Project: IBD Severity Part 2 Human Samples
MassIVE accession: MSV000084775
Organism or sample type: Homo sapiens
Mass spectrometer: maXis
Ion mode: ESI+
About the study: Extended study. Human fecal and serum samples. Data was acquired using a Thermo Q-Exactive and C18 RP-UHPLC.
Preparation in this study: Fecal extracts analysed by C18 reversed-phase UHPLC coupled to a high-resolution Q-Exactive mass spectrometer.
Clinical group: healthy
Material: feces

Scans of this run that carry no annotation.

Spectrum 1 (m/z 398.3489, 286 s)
396.3260   100
98.0970   35
165.1521   6
213.1626   6
150.0908   6
84.0811   5
164.1397   5
126.1259   5
168.1023   5
108.0818   5

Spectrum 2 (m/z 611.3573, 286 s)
168.1020   100
293.1869   78
180.1025   52
150.0919   49
166.0858   39
275.1745   38
148.0748   17
294.1869   14
276.1767   12
169.1080   11

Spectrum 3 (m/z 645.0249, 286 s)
180.1015   100
351.2275   97
305.1851   58
352.2273   25
643.3156   17
527.3243   15
339.2316   11
435.2064   11
446.1590   10
127.0965   9

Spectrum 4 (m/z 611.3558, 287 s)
168.1014   100
293.1857   83
180.1025   48
275.1752   39
150.0925   33
169.1040   18
294.1904   13
166.0883   11
276.1809   9
321.1818   8

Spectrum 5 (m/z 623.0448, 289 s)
540.0070   100
477.9914   37
558.0203   28
393.9703   23
475.9940   20
415.9749   18
541.0077   14
455.9898   13
413.9716   10
331.9516   8

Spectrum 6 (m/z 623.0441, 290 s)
540.0045   100
477.9888   38
558.0150   29
393.9707   25
475.9913   21
455.9888   15
415.9725   13
541.0076   12
413.9732   11
331.9537   8

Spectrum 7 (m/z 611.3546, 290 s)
180.1015   100
293.1853   39
301.1526   15
150.0910   11
466.2305   10
168.1059   10
169.1038   9
302.1610   8
305.1463   7
275.1809   6

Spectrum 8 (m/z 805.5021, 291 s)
513.3066   100
305.1865   57
180.1025   54
514.3096   34
209.1284   29
501.3094   24
148.1117   12
388.2228   12
306.1895   11
502.3150   8

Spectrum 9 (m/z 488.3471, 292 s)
428.3174   100
271.2055   40
410.3070   28
381.2825   21
429.3210   16
180.1027   13
161.1313   11
383.2915   9
412.3211   9
411.3121   7

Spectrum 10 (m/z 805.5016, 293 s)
513.3066   100
305.1844   49
180.1012   41
514.3071   36
501.3056   32
209.1287   16
148.1115   11
306.1900   8
515.3117   8
293.1867   8

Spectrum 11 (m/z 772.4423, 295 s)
647.3401   100
180.1020   50
400.3589   33
358.6553   26
595.3474   24
354.1432   22
596.3579   21
577.2834   20
168.1008   20
759.2463   20

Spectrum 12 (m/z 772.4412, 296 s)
772.4309   100
647.3400   35
180.1007   27
648.3582   14
357.1783   8
482.2716   7
649.3542   6
168.1068   5
479.2167   5
120.0825   4

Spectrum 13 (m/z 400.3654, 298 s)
398.3422   100
98.0959   9

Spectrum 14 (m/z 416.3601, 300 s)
273.2220   100
255.2106   85
161.1323   84
414.3353   72
398.3438   69
399.3382   66
147.1170   46
253.1943   43
162.1386   39
159.1137   39

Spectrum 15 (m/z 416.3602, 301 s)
161.1324   100
398.3442   77
147.1167   47
255.2120   46
273.2214   35
295.1417   28
107.0860   25
399.3497   24
253.1939   22
256.2168   21

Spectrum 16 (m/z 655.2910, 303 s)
180.1004   100
295.0547   47
236.1272   44
634.3057   38
525.2276   34
634.4430   34
335.1880   32
426.1984   32
397.1385   30

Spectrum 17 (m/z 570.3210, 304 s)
180.1022   100
430.3303   16
490.3510   11
279.2048   11
181.1030   11
527.3136   7
570.3195   7
412.3269   7
528.3416   7
168.1005   6

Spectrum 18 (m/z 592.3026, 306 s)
470.2654   100
345.1811   50
180.1011   44
303.1680   25
471.2726   15
304.1773   15
346.1835   12
422.2485   10
181.1087   8
344.1822   8

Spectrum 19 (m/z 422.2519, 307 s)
130.0651   100
168.1016   27
180.1016   25
131.0680   11
108.0806   6
293.1878   3
169.1041   3
150.0912   3
126.0919   3

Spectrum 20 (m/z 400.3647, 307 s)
398.3411   100
159.1222   11
329.2429   8
98.0986   7
105.0731   7
254.8617   6
142.0743   4
87.0684   4

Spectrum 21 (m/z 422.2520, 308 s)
130.0650   100
168.1017   34
180.1016   20
131.0666   7
108.0817   7
169.1032   5
126.0920   4
293.1824   3
138.0928   3
103.0532   2

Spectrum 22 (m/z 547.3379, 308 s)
422.2451   100
423.2465   29
255.1487   22
271.1457   3
424.2512   3
545.3441   2
257.1615   2

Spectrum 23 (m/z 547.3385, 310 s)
422.2438   100
423.2464   36
255.1499   23
256.1534   7
424.2491   5
271.1436   2

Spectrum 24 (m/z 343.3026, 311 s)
240.2324   100
241.2358   15
183.1747   13
95.0852   8
109.1009   6
85.1008   5
81.0702   4
83.0861   3
97.1019   2
184.1766   2

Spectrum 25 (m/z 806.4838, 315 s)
514.2891   100
180.1020   63
515.2931   40
305.1845   19
210.1090   13
181.1087   8
516.2913   8
306.1995   6
168.9342   6
303.1695   4

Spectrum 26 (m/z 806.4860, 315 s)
514.2899   100
180.1026   77
515.2955   29
305.1879   19
210.1127   15
181.1068   11
306.1816   7
389.2086   7
767.8585   6
168.1077   5

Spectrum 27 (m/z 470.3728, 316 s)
175.1476   100
121.1008   82
191.1798   82
100.0761   53
187.1476   52
95.0843   45
213.1644   42
215.1816   39
189.1646   39
383.3116   36

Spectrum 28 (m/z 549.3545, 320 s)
180.1017   100
257.1646   32
134.0972   20
181.1062   10
258.1681   5
132.0806   3
124.0778   3
120.0824   3
126.0937   2
424.2592   2

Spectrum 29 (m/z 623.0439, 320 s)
540.0065   100
558.0161   28
477.9879   28
475.9950   22
393.9689   16
455.9875   14
413.9770   13
541.0045   12
415.9743   11
457.9851   9

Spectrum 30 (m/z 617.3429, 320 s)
313.1538   100
540.0078   81
202.0840   68
325.1507   45
315.1663   35
477.9904   30
558.0144   23
327.1687   19
455.9843   19
314.1551   18

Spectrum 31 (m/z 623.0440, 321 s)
540.0057   100
477.9879   38
558.0169   21
475.9936   19
415.9775   13
393.9713   12
455.9858   11
541.0037   8
413.9765   8
331.9511   6

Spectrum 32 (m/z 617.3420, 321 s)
313.1514   100
540.0035   82
202.0837   77
325.1518   59
315.1685   55
617.3334   35
477.9897   32
314.1561   30
327.1668   26
558.0185   25

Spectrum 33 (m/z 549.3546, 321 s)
180.1024   100
134.0958   33
257.1644   27
181.1055   17
255.1484   8
258.1707   8
424.2544   7
547.3604   5
132.0794   4
182.1104   4

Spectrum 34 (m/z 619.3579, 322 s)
315.1685   100
202.0843   57
327.1678   32
540.0064   29
316.1718   18
477.9919   13
313.1518   11
180.1017   9
328.1707   8
203.0858   8

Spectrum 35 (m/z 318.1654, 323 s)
180.1024   100
206.0486   30
224.0589   28
242.0690   25
181.1060   6
225.0602   4
222.0441   4
240.0535   3
120.0795   3
138.0922   3

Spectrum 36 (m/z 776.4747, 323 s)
484.2806   100
180.1024   74
485.2847   26
359.1986   11
305.1860   11
181.1049   9
486.2899   4
303.1676   4
360.1958   4
306.1925   2

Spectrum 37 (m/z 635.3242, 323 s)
367.1538   100
349.1443   60
331.1335   40
510.2272   38
456.2169   36
180.1026   29
368.1575   17
350.1478   17
457.2224   15
511.2263   15

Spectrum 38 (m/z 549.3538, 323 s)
180.1017   100
257.1650   26
181.1063   11
258.1714   10
547.3568   9
299.1743   9
300.1780   8
305.1883   7
349.1393   7
255.1444   6

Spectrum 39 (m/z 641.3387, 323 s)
337.1515   100
224.0667   73
621.3229   52
349.1498   30
622.3255   25
355.1596   20
180.1021   19
514.2481   16
338.1537   13
496.2372   12

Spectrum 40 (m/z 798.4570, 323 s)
494.2640   100
506.2604   93
495.2675   37
315.1674   28
381.1785   25
507.2686   21
635.3106   18
316.1707   17
382.1803   16
180.1012   14

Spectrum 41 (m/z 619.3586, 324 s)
315.1683   100
202.0842   51
327.1678   33
180.1021   29
316.1719   18
148.0729   9
328.1722   6
203.0873   6
367.1542   5
510.2287   5

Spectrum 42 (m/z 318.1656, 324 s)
180.1020   100
206.0490   31
224.0598   27
242.0697   22
181.1054   10
138.0913   6
225.0634   4
243.0742   3
126.0909   3
83.0855   3

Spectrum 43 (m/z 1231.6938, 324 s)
641.3284   100
635.3149   96
619.3463   82
1229.6624   28
636.3198   25
620.3497   17
510.2272   15
642.3364   11
456.2218   8
927.4937   6

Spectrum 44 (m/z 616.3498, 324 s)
315.1683   100
180.1020   57
327.1682   48
305.1864   21
202.0846   17
316.1717   11
510.2279   10
181.1051   6
328.1721   5
456.2177   4

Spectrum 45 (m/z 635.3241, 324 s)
367.1544   100
349.1445   77
510.2280   55
180.1021   43
456.2164   37
331.1320   36
368.1580   22
385.1470   16
511.2312   16
350.1484   15

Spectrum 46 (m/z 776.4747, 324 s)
484.2816   100
180.1021   74
485.2838   35
305.1871   16
181.1063   11
359.1971   10
486.2872   6
303.1708   3
306.1884   2

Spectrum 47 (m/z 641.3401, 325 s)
337.1503   100
224.0668   68
621.3234   49
338.1532   26
355.1628   25
514.2476   24
315.1681   20
349.1499   19
622.3195   18
180.1025   13

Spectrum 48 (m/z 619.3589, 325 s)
315.1681   100
202.0841   52
327.1679   32
180.1017   26
316.1715   18
148.0729   11
203.0872   6
328.1722   6
540.0062   6
510.2270   5

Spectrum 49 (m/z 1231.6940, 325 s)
635.3102   100
619.3453   90
641.3344   81
636.3247   32
1229.6721   22
510.2292   19
367.1585   15
635.2491   13
928.4908   13
620.3539   12

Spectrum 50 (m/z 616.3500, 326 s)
315.1683   100
327.1681   50
180.1021   46
202.0840   17
305.1858   15
316.1708   12
510.2288   7
328.1719   6
306.1895   4
181.1052   4

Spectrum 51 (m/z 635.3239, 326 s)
367.1545   100
349.1448   84
510.2267   69
331.1349   50
456.2157   45
180.1020   41
368.1600   23
511.2298   21
350.1491   18
385.1455   17

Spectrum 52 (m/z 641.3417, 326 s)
337.1494   100
224.0675   86
621.3226   63
349.1493   31
180.1006   24
315.1653   24
355.1611   24
338.1519   22
622.3240   18
212.0670   15

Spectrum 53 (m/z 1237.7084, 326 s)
641.3320   100
619.3476   75
642.3333   51
1233.6787   42
1234.6829   31
620.3510   26
635.3018   9
1235.6399   8
621.3576   8
643.3241   6

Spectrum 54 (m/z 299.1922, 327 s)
180.1019   100
168.1019   44
108.0810   28
126.0900   10
150.0884   9
250.9405   7
181.1063   7
120.0813   5
170.9238   5
107.0854   5

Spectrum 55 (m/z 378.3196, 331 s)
305.2962   100
332.3060   47
306.2977   33
333.3051   15
95.0627   15
334.3197   8
135.0889   7
133.1005   7
307.3035   6
317.2968   6

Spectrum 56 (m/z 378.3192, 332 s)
305.2961   100
95.0608   43
332.3058   31
306.2986   23
334.3207   14
122.0829   11
333.3080   8
303.2825   6
79.0551   5
335.3239   5

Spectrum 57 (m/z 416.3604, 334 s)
255.2107   100
147.1178   47
398.3408   43
273.2205   38
119.0854   27
161.1349   22
256.2123   22
121.1019   21
274.2200   18
81.0726   17

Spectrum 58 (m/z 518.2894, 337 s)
431.2462   100
449.2593   90
413.2384   79
467.2672   57
432.2535   24
450.2613   22
414.2433   21
395.2256   20
468.2758   12
477.2551   7

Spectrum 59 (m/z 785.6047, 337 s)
357.2802   100
339.2680   23
358.2836   22
480.2428   14
321.2606   9
375.2875   9
203.0833   7
359.2855   6
235.1681   6
398.2719   6

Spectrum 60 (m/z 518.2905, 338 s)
431.2470   100
449.2574   84
413.2375   68
467.2656   54
450.2581   24
395.2238   20
432.2474   20
477.2563   11
496.2657   9
495.2673   9
